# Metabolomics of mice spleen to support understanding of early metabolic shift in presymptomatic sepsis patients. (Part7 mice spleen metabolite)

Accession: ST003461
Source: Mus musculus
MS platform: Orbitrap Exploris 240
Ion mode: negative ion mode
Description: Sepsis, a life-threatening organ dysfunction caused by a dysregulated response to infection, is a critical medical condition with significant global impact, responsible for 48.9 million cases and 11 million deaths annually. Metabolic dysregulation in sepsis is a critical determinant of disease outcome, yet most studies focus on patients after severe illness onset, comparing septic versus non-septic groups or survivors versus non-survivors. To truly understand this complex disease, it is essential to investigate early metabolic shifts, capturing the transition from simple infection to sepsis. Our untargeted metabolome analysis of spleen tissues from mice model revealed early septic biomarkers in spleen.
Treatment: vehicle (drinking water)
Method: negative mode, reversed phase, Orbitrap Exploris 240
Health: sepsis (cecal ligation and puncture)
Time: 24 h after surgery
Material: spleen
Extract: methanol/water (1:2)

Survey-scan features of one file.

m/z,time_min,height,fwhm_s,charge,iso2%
332.183,5.97,1.5e5,4,-,-
359.183,5.97,1.2e5,3,-,-
314.135,5.97,1.0e5,4,-,-
422.193,5.97,9.9e4,2,-,-
112.988,5.97,8.3e4,14,-,-
324.151,5.97,7.3e4,3,-,-
405.144,5.97,6.7e4,3,-,-
373.123,5.98,6.0e5,3,1,-
332.146,5.98,4.4e5,3,1,-
481.242,5.98,3.9e5,3,-,-
358.047,5.98,2.8e5,3,-,-
519.268,5.98,2.7e5,2,-,-
328.188,5.98,2.4e5,3,1,-
313.049,5.98,2.2e5,3,-,-
323.125,5.98,1.8e5,3,-,-
281.112,5.98,1.7e5,3,-,-
349.026,5.98,1.7e5,3,-,-
348.018,5.98,1.6e5,3,-,-
380.194,5.98,1.5e5,3,-,-
359.055,5.98,1.4e5,3,-,-
334.189,5.98,9.6e4,3,-,-
287.125,5.98,9.1e4,3,-,-
354.052,5.98,8.4e4,3,-,-
356.183,5.98,7.7e4,7,-,-
427.042,5.98,7.2e4,3,-,-
342.052,5.98,7.1e4,3,-,-
663.265,5.99,2.6e5,3,1,-
444.197,5.99,2.4e5,3,1,-
408.178,5.99,1.8e5,3,-,-
413.204,5.99,1.1e5,3,-,-
128.035,5.99,8.1e4,3,-,-
721.307,6.00,1.3e5,3,-,-
267.111,6.00,1.1e5,3,-,-
350.172,6.00,1.1e5,5,-,-
277.140,6.00,9.9e4,3,-,-
677.304,6.00,8.8e4,3,-,-
267.081,6.02,5.3e5,3,1,-
344.031,6.02,3.1e5,3,-,-
288.157,6.02,2.5e5,4,1,-
334.002,6.02,1.4e5,3,-,-
414.186,6.03,4.7e5,3,1,-
875.427,6.03,3.5e5,3,1,-
345.039,6.03,3.1e5,3,-,-
546.315,6.03,3.1e5,3,-,-
210.077,6.03,2.7e5,3,-,-
267.096,6.03,2.6e5,3,-,-
336.170,6.03,2.4e5,3,-,-
335.010,6.03,1.8e5,3,-,-
340.037,6.03,1.7e5,3,-,-
299.034,6.03,1.7e5,3,-,-
183.114,6.03,1.6e5,3,-,-
363.189,6.03,1.4e5,3,-,-
513.220,6.03,1.3e5,3,-,-
338.149,6.03,1.0e5,3,-,-
338.166,6.03,9.1e4,3,-,-
413.027,6.03,7.2e4,3,-,-
244.130,6.03,6.8e4,3,-,-
343.199,6.04,5.0e5,3,1,-
457.192,6.04,2.2e5,3,-,-
291.102,6.04,1.4e5,3,-,-
582.192,6.04,1.3e5,3,-,-
379.175,6.04,9.6e4,3,-,-
406.194,6.04,9.2e4,3,-,-
764.449,6.04,8.0e4,3,-,-
422.118,6.04,7.6e4,3,-,-
335.136,6.04,7.1e4,5,-,-
491.284,6.05,3.5e5,3,1,-
240.135,6.05,3.3e5,3,1,-
474.294,6.05,3.3e5,3,1,-
542.281,6.05,3.1e5,3,1,-
534.297,6.05,3.0e5,3,-,-
428.288,6.05,2.6e5,3,1,-
308.138,6.05,1.9e5,3,1,36
648.354,6.05,1.6e5,3,2,-
357.961,6.05,1.2e5,3,-,-
323.982,6.05,1.2e5,3,-,-
371.230,6.05,1.1e5,3,-,-
386.155,6.05,8.6e4,3,-,-
318.167,6.05,8.5e4,3,-,-
359.958,6.05,8.1e4,3,-,-
506.266,6.05,7.3e4,2,-,-
594.761,6.06,4.3e5,3,2,-
332.014,6.06,4.2e5,3,-,-
321.985,6.06,3.5e5,3,-,-
319.098,6.06,3.2e5,3,-,-
520.113,6.06,2.6e5,3,-,-
322.993,6.06,1.6e5,3,-,-
129.056,6.06,1.5e5,4,-,-
461.244,6.06,1.4e5,3,-,-
287.016,6.06,1.4e5,3,-,-
269.073,6.06,1.3e5,3,-,-
328.019,6.06,1.3e5,3,-,-
493.236,6.06,8.2e4,2,-,-
296.092,6.06,6.9e4,3,-,-
365.097,6.07,5.7e5,3,1,-
527.255,6.07,4.3e5,3,-,-
350.021,6.07,4.1e5,3,-,-
639.348,6.07,3.9e5,3,1,-
538.119,6.07,3.5e5,3,1,-
348.160,6.07,3.2e5,3,-,-
351.029,6.07,2.8e5,3,-,-
556.127,6.07,2.7e5,3,-,-
357.215,6.07,1.9e5,3,-,-
339.992,6.07,1.8e5,3,-,-
581.321,6.07,1.6e5,3,-,-
574.096,6.07,1.2e5,3,-,-
341.000,6.07,1.2e5,3,-,-
407.144,6.07,1.1e5,3,-,-
422.193,6.07,1.1e5,3,-,-
750.427,6.07,8.7e4,3,-,-
353.028,6.07,8.7e4,3,-,-
376.976,6.07,8.3e4,3,-,-
419.016,6.07,8.2e4,3,-,-
463.216,6.07,7.0e4,3,-,-
581.256,6.08,1.8e5,3,1,-
709.328,6.08,1.8e5,3,-,-
692.362,6.08,1.6e5,4,2,-
411.225,6.08,1.5e5,4,-,-
344.183,6.08,1.5e5,3,-,-
947.521,6.08,1.3e5,3,2,-
514.213,6.08,1.3e5,3,-,-
329.183,6.08,1.2e5,4,-,-
436.197,6.08,1.1e5,4,-,-
462.151,6.08,1.1e5,3,-,-
375.969,6.08,1.0e5,3,-,-
164.072,6.08,8.1e4,3,-,-
341.989,6.08,7.6e4,3,-,-
800.407,6.08,7.1e4,3,-,-
392.108,6.09,3.6e5,3,-,-
423.037,6.09,3.0e5,3,-,-
378.040,6.09,1.9e5,3,-,-
541.373,6.09,1.8e5,3,-,-
346.102,6.09,1.3e5,3,-,-
369.214,6.09,1.3e5,3,1,-
443.176,6.09,1.2e5,3,-,-
258.146,6.09,9.9e4,3,-,-
428.252,6.09,7.8e4,3,-,-
728.373,6.09,7.4e4,3,-,-
261.088,6.09,7.2e4,3,-,-
609.326,6.10,3.2e5,3,-,-
741.358,6.10,3.1e5,3,1,-
272.162,6.10,2.9e5,3,-,-
316.188,6.10,2.4e5,3,-,-
582.316,6.10,2.1e5,3,-,-
564.308,6.10,1.8e5,3,-,-
413.126,6.10,1.6e5,3,-,-
582.290,6.10,1.5e5,3,-,-
302.172,6.10,1.4e5,3,-,-
304.134,6.10,1.2e5,3,-,-
171.012,6.10,9.3e4,9,-,-
430.180,6.10,7.7e4,4,-,-
560.367,6.11,6.1e5,3,1,-
374.078,6.11,6.1e5,3,1,-
628.848,6.11,6.0e5,3,2,-
366.180,6.11,5.0e5,3,1,38
393.199,6.11,4.3e5,3,-,-
376.188,6.11,3.9e5,6,-,-
475.126,6.11,2.8e5,3,-,-
364.049,6.11,2.6e5,3,-,-
465.097,6.11,2.1e5,3,-,-
329.081,6.11,1.9e5,3,-,-
430.129,6.11,1.9e5,3,-,-
669.401,6.11,1.7e5,2,-,-
433.210,6.11,1.6e5,3,1,-
455.069,6.11,1.5e5,3,-,-
356.200,6.11,1.5e5,3,-,-
558.237,6.11,1.5e5,3,-,-
389.187,6.11,1.2e5,3,-,-
429.120,6.11,1.1e5,3,-,-
420.100,6.11,1.1e5,3,-,-
456.076,6.11,1.0e5,3,-,-
366.047,6.11,8.6e4,3,-,-
319.052,6.11,8.4e4,5,-,-
548.208,6.11,7.7e4,5,-,-
328.073,6.11,7.6e4,2,-,-
354.021,6.11,6.9e4,5,-,-
532.336,6.11,6.9e4,2,-,-
355.027,6.11,6.8e4,7,-,-
446.174,6.11,6.7e4,3,-,-
357.251,6.12,4.1e5,3,1,-
288.157,6.12,2.9e5,5,1,-
489.294,6.12,1.6e5,3,-,-
366.016,6.12,1.4e5,2,-,-
624.355,6.12,1.3e5,3,-,-
552.304,6.12,7.4e4,9,-,-
373.070,6.12,6.5e4,7,-,-
375.121,6.14,6.2e5,3,-,-
396.021,6.14,3.2e5,3,-,-
320.162,6.14,2.3e5,3,-,-
463.260,6.14,1.8e5,5,-,-
361.053,6.14,1.6e5,3,-,-
308.126,6.14,1.3e5,3,-,-
402.056,6.14,1.1e5,3,-,-
776.256,6.14,1.0e5,2,-,-
336.120,6.14,8.8e4,3,-,-
315.117,6.14,7.7e4,5,-,-
274.120,6.15,5.0e5,3,1,-
394.199,6.15,2.3e5,5,1,-
591.316,6.15,1.9e5,3,-,-
489.275,6.15,1.1e5,3,-,-
471.209,6.15,1.0e5,3,-,-
583.252,6.15,7.9e4,3,-,-
598.321,6.15,7.4e4,3,-,-
350.172,6.16,4.8e5,3,-,-
360.029,6.16,4.3e5,3,-,-
286.177,6.16,4.0e5,5,-,-
245.114,6.16,3.9e5,3,-,-
349.013,6.16,3.8e5,3,-,-
530.356,6.16,3.8e5,3,-,-
629.316,6.16,3.6e5,3,1,-
374.097,6.16,3.4e5,3,-,-
405.026,6.16,3.3e5,3,1,-
464.165,6.16,3.1e5,2,-,-
348.005,6.16,2.9e5,3,-,-
328.092,6.16,2.7e5,3,-,-
386.149,6.16,2.7e5,2,-,-
414.186,6.16,2.6e5,3,-,-
457.303,6.16,2.1e5,3,-,-
401.032,6.16,2.0e5,3,-,-
416.194,6.16,1.9e5,3,-,-
271.070,6.16,1.6e5,3,-,-
431.288,6.16,1.5e5,5,-,-
611.284,6.16,1.5e5,3,-,-
488.252,6.16,1.2e5,3,-,-
297.143,6.16,1.1e5,3,-,-
312.193,6.16,9.8e4,3,-,-
338.984,6.16,9.7e4,3,-,-
589.184,6.16,8.8e4,3,-,-
398.185,6.16,8.6e4,2,-,-
205.035,6.16,8.6e4,5,-,-
377.191,6.16,8.5e4,6,-,-
394.998,6.16,8.3e4,5,-,-
349.151,6.16,7.5e4,3,-,-
506.944,6.16,6.7e4,3,-,-
371.230,6.17,3.6e5,3,-,-
372.214,6.17,3.2e5,2,-,-
451.168,6.17,2.4e5,3,-,-
343.149,6.17,2.3e5,5,-,-
385.257,6.17,2.3e5,3,-,-
370.084,6.17,2.0e5,3,-,-
378.167,6.17,1.7e5,3,-,-
366.215,6.17,1.6e5,3,-,-
364.188,6.17,1.4e5,3,-,-
230.153,6.17,1.4e5,3,-,-
407.207,6.17,1.1e5,2,-,-
485.223,6.17,9.7e4,3,-,-
185.166,6.17,9.4e4,5,-,-
145.051,6.17,8.5e4,5,-,-
394.011,6.17,7.0e4,3,-,-
346.210,6.18,6.1e5,3,-,-
300.204,6.18,3.5e5,3,-,-
403.183,6.18,1.8e5,3,-,-
402.149,6.18,1.4e5,3,-,-
324.133,6.18,1.3e5,5,-,-
573.754,6.18,9.9e4,3,-,-
360.177,6.18,7.6e4,4,-,-
142.051,6.19,5.6e5,3,-,-
148.044,6.19,4.7e5,3,-,-
465.272,6.19,4.5e5,3,1,-
495.283,6.19,3.9e5,3,-,-
713.376,6.19,2.7e5,3,1,-
849.448,6.19,2.1e5,3,-,-
783.474,6.19,2.0e5,3,-,-
526.231,6.19,1.6e5,3,-,-
782.406,6.19,1.4e5,3,1,36
356.183,6.19,1.2e5,4,-,-
969.522,6.19,1.0e5,3,-,-
304.047,6.19,8.5e4,2,-,-
380.031,6.20,5.8e5,5,1,-
554.147,6.20,5.8e5,2,1,-
584.158,6.20,4.9e5,2,-,-
590.124,6.20,4.1e5,3,-,-
335.034,6.20,2.7e5,3,-,-
620.135,6.20,2.4e5,3,-,-
117.056,6.20,2.2e5,3,-,-
370.002,6.20,2.2e5,4,-,-
303.096,6.20,2.0e5,3,-,-
376.037,6.20,1.9e5,3,-,-
325.005,6.20,1.7e5,3,-,-
746.422,6.20,1.6e5,3,-,-
524.136,6.20,1.6e5,3,-,-
494.273,6.20,1.6e5,2,-,-
538.235,6.20,1.5e5,3,2,-
523.218,6.20,1.5e5,3,-,-
889.443,6.20,1.5e5,3,-,-
349.102,6.20,1.5e5,3,-,-
360.042,6.20,1.5e5,3,-,-
570.143,6.20,1.4e5,3,-,-
328.116,6.20,1.3e5,3,-,-
236.106,6.20,1.3e5,3,-,-
390.992,6.20,1.2e5,3,-,-
359.974,6.20,1.2e5,3,-,-
432.153,6.20,1.1e5,3,-,-
710.364,6.20,1.0e5,3,-,-
360.982,6.20,1.0e5,3,-,-
164.072,6.20,1.0e5,2,-,-
716.248,6.20,1.0e5,3,-,-
291.116,6.20,9.2e4,3,-,-
480.965,6.20,9.1e4,3,-,-
367.045,6.20,8.1e4,3,-,-
493.267,6.20,8.0e4,3,-,-
371.999,6.20,7.5e4,4,-,-
791.267,6.20,7.0e4,3,-,-
747.266,6.20,7.0e4,3,-,-
361.970,6.20,6.9e4,3,-,-
401.094,6.20,6.9e4,3,-,-
173.082,6.20,6.5e4,3,-,-
364.036,6.21,6.1e5,4,-,-
399.189,6.21,4.9e5,3,1,-
508.278,6.21,3.5e5,3,-,-
365.044,6.21,3.3e5,3,-,-
354.008,6.21,3.0e5,4,-,-
333.107,6.21,2.5e5,3,-,-
436.197,6.21,2.4e5,3,-,-
355.015,6.21,2.1e5,3,-,-
568.300,6.21,1.4e5,3,-,-
389.984,6.21,1.3e5,3,-,-
463.220,6.21,1.1e5,3,-,-
356.005,6.21,1.1e5,4,-,-
430.210,6.21,1.1e5,3,1,-
433.032,6.21,8.1e4,3,-,-
391.981,6.21,7.6e4,3,-,-
798.918,6.22,5.5e5,3,2,-
386.155,6.22,4.6e5,3,-,-
129.056,6.22,3.9e5,4,-,-
392.183,6.22,3.8e5,3,1,-
316.152,6.22,3.5e5,4,1,-
514.214,6.22,2.0e5,3,-,-
747.369,6.22,1.7e5,3,-,-
380.146,6.22,1.7e5,3,-,-
562.214,6.22,1.3e5,3,-,-
308.139,6.22,1.2e5,3,-,-
641.400,6.22,1.0e5,3,-,-
400.220,6.22,1.0e5,3,-,-
335.158,6.22,8.2e4,3,-,-
464.229,6.22,6.6e4,3,-,-
416.165,6.23,2.2e5,4,-,-
330.167,6.23,2.0e5,3,-,-
338.149,6.23,1.5e5,3,-,-
340.146,6.23,6.8e4,3,-,-
229.874,6.23,6.6e4,7,-,-
501.218,6.25,2.2e5,3,-,-
302.172,6.25,2.0e5,3,1,-
423.202,6.25,1.8e5,3,-,-
331.142,6.25,1.7e5,3,-,-
322.118,6.25,1.2e5,2,-,-
400.134,6.25,1.2e5,2,-,-
373.209,6.25,1.1e5,3,-,-
288.156,6.25,9.6e4,3,-,-
553.372,6.25,8.5e4,3,-,-
450.221,6.25,7.7e4,3,-,-
387.225,6.25,6.6e4,3,-,-
612.783,6.26,5.5e5,3,2,-
444.197,6.26,4.4e5,3,1,-
366.180,6.26,4.2e5,3,-,-
406.050,6.26,2.8e5,3,-,-
312.193,6.26,2.1e5,3,-,-
136.910,6.26,2.1e5,6,-,-
375.121,6.26,1.9e5,3,-,-
498.342,6.26,1.8e5,3,-,-
322.141,6.26,1.7e5,4,-,-
396.022,6.26,1.4e5,3,-,-
376.209,6.26,1.4e5,3,-,-
368.177,6.26,1.1e5,3,-,-
347.034,6.26,9.1e4,2,-,-
393.201,6.26,8.0e4,3,-,-
341.183,6.27,3.4e5,4,1,-
389.183,6.27,2.0e5,4,1,-
275.104,6.27,1.2e5,3,-,-
392.031,6.27,1.1e5,3,-,-
407.107,6.27,1.1e5,3,-,-
553.300,6.27,9.5e4,5,1,-
137.899,6.27,7.0e4,7,-,-
387.189,6.27,7.0e4,3,-,-
306.092,6.27,6.9e4,3,-,-
538.300,6.28,5.1e5,3,1,-
814.349,6.28,2.9e5,3,1,-
525.268,6.28,2.7e5,3,1,-
129.936,6.28,2.0e5,7,-,-
463.220,6.28,1.9e5,3,-,-
805.926,6.28,1.4e5,3,2,-
158.082,6.28,1.0e5,3,-,-
458.299,6.28,9.0e4,3,-,-
429.236,6.28,7.9e4,3,-,-
358.198,6.29,3.4e5,3,-,-
164.072,6.29,3.2e5,3,-,-
414.186,6.29,3.2e5,3,-,-
379.024,6.29,1.8e5,3,-,-
301.081,6.29,1.7e5,3,-,-
605.294,6.29,1.7e5,3,1,-
298.177,6.29,1.6e5,7,1,-
378.016,6.29,1.5e5,3,-,-
672.364,6.29,1.3e5,3,-,-
314.172,6.29,1.1e5,3,-,-
323.125,6.29,1.1e5,3,-,-
372.214,6.30,4.3e5,3,-,-
820.433,6.30,2.1e5,3,-,-
387.139,6.30,1.8e5,3,-,-
336.170,6.30,1.5e5,8,-,-
332.165,6.30,1.4e5,5,-,-
